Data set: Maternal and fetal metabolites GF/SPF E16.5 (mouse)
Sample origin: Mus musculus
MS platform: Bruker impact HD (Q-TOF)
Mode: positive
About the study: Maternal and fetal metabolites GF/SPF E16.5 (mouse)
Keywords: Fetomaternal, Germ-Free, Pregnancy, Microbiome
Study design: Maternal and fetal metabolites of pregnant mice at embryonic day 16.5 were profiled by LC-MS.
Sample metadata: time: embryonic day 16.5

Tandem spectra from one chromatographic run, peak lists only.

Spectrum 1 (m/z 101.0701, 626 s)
productMz <- c(89.002, 98.008, 101.070)
intensity <- c(4, 22, 100)

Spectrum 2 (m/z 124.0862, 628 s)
productMz <- c(83.059, 122.080, 124.086)
intensity <- c(1, 1, 100)

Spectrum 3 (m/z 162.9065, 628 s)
productMz <- c(122.094, 130.020, 136.083, 144.962, 162.905)
intensity <- c(7, 11, 7, 14, 100)

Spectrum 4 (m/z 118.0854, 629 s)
productMz <- c(94.942, 103.944, 108.517, 118.085)
intensity <- c(15, 11, 14, 100)

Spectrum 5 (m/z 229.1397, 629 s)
productMz <- c(135.971, 148.073, 150.104, 159.089, 162.999, 184.888, 186.983, 187.100, 188.028, 199.091, 205.990, 211.125, 229.140)
intensity <- c(13, 9, 11, 18, 8, 12, 6, 14, 10, 5, 9, 12, 100)

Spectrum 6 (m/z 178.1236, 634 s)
productMz <- c(83.060, 119.048, 123.057, 125.086, 135.925, 155.926, 178.120)
intensity <- c(5, 25, 5, 8, 8, 4, 100)

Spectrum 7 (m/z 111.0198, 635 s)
productMz <- c(76.888, 83.996, 86.990, 87.005, 88.003, 97.007, 98.006, 100.013, 106.015, 107.010, 109.021)
intensity <- c(7, 15, 15, 18, 55, 92, 12, 83, 100, 31, 30)

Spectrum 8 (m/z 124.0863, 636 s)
productMz <- c(82.062, 124.087)
intensity <- c(2, 100)

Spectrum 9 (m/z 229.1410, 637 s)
productMz <- c(90.979, 108.044, 118.965, 119.974, 148.085, 162.911, 211.133, 212.058, 229.140)
intensity <- c(9, 8, 6, 7, 7, 9, 6, 10, 100)

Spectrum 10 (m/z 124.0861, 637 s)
productMz <- c(122.966, 123.050, 123.090, 124.086)
intensity <- c(2, 2, 18, 100)

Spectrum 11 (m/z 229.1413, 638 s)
productMz <- c(97.966, 135.078, 149.065, 156.057, 163.957, 165.962, 184.866, 190.902, 229.141)
intensity <- c(5, 6, 6, 11, 6, 5, 5, 7, 100)

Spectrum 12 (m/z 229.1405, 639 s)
productMz <- c(141.987, 181.975, 182.979, 186.977, 190.898, 214.104, 229.141)
intensity <- c(9, 13, 9, 18, 7, 7, 100)

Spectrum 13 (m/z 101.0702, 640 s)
productMz <- c(98.007, 101.070)
intensity <- c(3, 100)

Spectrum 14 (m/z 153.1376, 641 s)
productMz <- c(111.055, 112.048, 115.055, 124.082, 133.924, 135.930, 153.138)
intensity <- c(7, 7, 4, 7, 5, 5, 100)

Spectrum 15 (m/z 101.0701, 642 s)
productMz <- c(91.508, 98.007, 101.070)
intensity <- c(6, 11, 100)

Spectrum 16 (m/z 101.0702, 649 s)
productMz <- c(98.008, 101.069)
intensity <- c(8, 100)

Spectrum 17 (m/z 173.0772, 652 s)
productMz <- c(130.060, 131.085, 151.939, 173.076)
intensity <- c(16, 6, 11, 100)

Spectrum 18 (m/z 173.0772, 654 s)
productMz <- c(115.960, 133.930, 136.106, 150.941, 154.962, 173.079)
intensity <- c(6, 9, 5, 7, 6, 100)

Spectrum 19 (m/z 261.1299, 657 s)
productMz <- c(80.948, 116.061, 146.072, 179.107, 184.890, 192.870, 192.947, 201.067, 204.122, 220.864, 238.880, 261.129)
intensity <- c(14, 9, 8, 11, 11, 6, 7, 4, 11, 6, 11, 100)

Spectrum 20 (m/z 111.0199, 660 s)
productMz <- c(82.052, 88.007, 93.001, 97.010, 98.005, 106.011, 107.015, 109.021, 111.022)
intensity <- c(13, 25, 10, 100, 13, 44, 12, 28, 8)

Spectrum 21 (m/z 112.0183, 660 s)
productMz <- c(79.998, 88.003, 89.002, 97.009, 98.007, 100.013, 106.016, 107.011, 109.019, 110.015)
intensity <- c(8, 59, 12, 100, 35, 14, 45, 28, 50, 11)

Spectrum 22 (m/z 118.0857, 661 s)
productMz <- c(108.643, 118.086)
intensity <- c(15, 100)

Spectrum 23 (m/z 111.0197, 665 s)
productMz <- c(87.004, 88.003, 89.004, 91.002, 97.009, 98.010, 98.957, 99.023, 101.008, 102.945, 106.013, 107.009, 109.020)
intensity <- c(20, 62, 19, 25, 100, 28, 12, 8, 19, 25, 45, 22, 39)

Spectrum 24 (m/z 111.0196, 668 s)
productMz <- c(78.998, 88.004, 93.044, 97.009, 100.012, 100.947, 102.027, 105.999, 106.014, 107.014, 109.018, 111.020)
intensity <- c(28, 17, 9, 100, 40, 11, 11, 15, 71, 16, 99, 33)

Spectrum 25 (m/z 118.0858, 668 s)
productMz <- c(116.971, 117.957, 117.977, 118.085)
intensity <- c(20, 18, 5, 100)

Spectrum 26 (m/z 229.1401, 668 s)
productMz <- c(80.945, 124.093, 148.087, 158.966, 159.970, 163.961, 164.959, 165.961, 181.981, 182.044, 184.887, 186.036, 186.984, 189.114, 190.116, 204.970, 229.140)
intensity <- c(6, 7, 7, 5, 8, 8, 7, 7, 15, 3, 6, 11, 5, 7, 6, 10, 100)

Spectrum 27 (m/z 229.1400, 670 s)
productMz <- c(119.974, 164.961, 201.098, 205.961, 211.115, 229.140)
intensity <- c(7, 5, 5, 7, 4, 100)

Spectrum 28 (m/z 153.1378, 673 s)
productMz <- c(94.067, 112.059, 134.057, 134.078, 153.137)
intensity <- c(9, 7, 5, 10, 100)

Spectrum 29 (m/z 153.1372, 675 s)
productMz <- c(111.051, 120.029, 137.096, 153.139)
intensity <- c(4, 11, 10, 100)

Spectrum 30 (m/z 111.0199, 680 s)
productMz <- c(84.023, 88.002, 89.002, 97.008, 98.006, 98.994, 100.012, 106.013, 107.013, 109.017)
intensity <- c(14, 36, 17, 100, 66, 11, 25, 54, 11, 83)

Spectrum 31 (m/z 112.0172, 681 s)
productMz <- c(78.997, 82.070, 87.990, 88.003, 89.003, 97.010, 98.010, 100.012, 106.014, 107.014, 107.951, 108.869, 108.905, 109.018, 110.016)
intensity <- c(10, 15, 8, 36, 21, 85, 36, 89, 100, 26, 9, 11, 9, 84, 38)

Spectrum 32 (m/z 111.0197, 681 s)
productMz <- c(78.992, 88.004, 97.010, 98.003, 98.942, 100.017, 100.949, 106.012, 109.020)
intensity <- c(23, 56, 100, 15, 9, 22, 13, 44, 37)

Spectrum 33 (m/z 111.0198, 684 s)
productMz <- c(87.885, 88.002, 88.049, 91.014, 97.009, 98.007, 106.015, 109.018, 111.020)
intensity <- c(16, 68, 36, 25, 100, 46, 84, 55, 33)

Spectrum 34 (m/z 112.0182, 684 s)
productMz <- c(88.004, 89.002, 97.009, 97.974, 98.007, 100.010, 101.010, 106.017, 106.114, 108.995, 109.018, 110.016)
intensity <- c(76, 27, 80, 30, 25, 55, 28, 100, 43, 27, 77, 92)

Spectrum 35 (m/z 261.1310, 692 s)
productMz <- c(80.945, 145.063, 176.117, 179.107, 184.042, 214.092, 227.056, 228.905, 251.893, 259.165, 261.127)
intensity <- c(22, 9, 8, 7, 9, 12, 6, 9, 7, 15, 100)

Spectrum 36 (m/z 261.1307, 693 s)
productMz <- c(80.948, 90.977, 147.080, 184.890, 203.101, 218.123, 220.143, 220.853, 230.877, 242.851, 243.879, 259.166, 261.131)
intensity <- c(9, 11, 12, 22, 10, 10, 12, 8, 7, 17, 11, 6, 100)

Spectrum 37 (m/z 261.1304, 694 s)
productMz <- c(80.946, 90.974, 91.981, 110.071, 149.095, 164.054, 184.888, 202.047, 261.131)
intensity <- c(12, 6, 9, 8, 6, 10, 3, 4, 100)

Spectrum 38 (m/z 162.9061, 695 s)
productMz <- c(116.969, 117.981, 119.976, 124.088, 135.967, 146.071, 162.909)
intensity <- c(7, 5, 7, 5, 8, 9, 100)

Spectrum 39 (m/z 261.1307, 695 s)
productMz <- c(80.949, 90.974, 160.084, 165.115, 176.089, 178.889, 192.866, 200.148, 201.101, 238.002, 243.138, 253.717, 255.015, 259.169, 261.132)
intensity <- c(9, 9, 9, 8, 6, 5, 8, 6, 5, 11, 9, 16, 6, 10, 100)

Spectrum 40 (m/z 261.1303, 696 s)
productMz <- c(152.080, 184.897, 204.106, 227.063, 238.875, 243.883, 244.058, 251.905, 259.119, 261.131)
intensity <- c(9, 4, 4, 5, 5, 5, 5, 4, 7, 100)
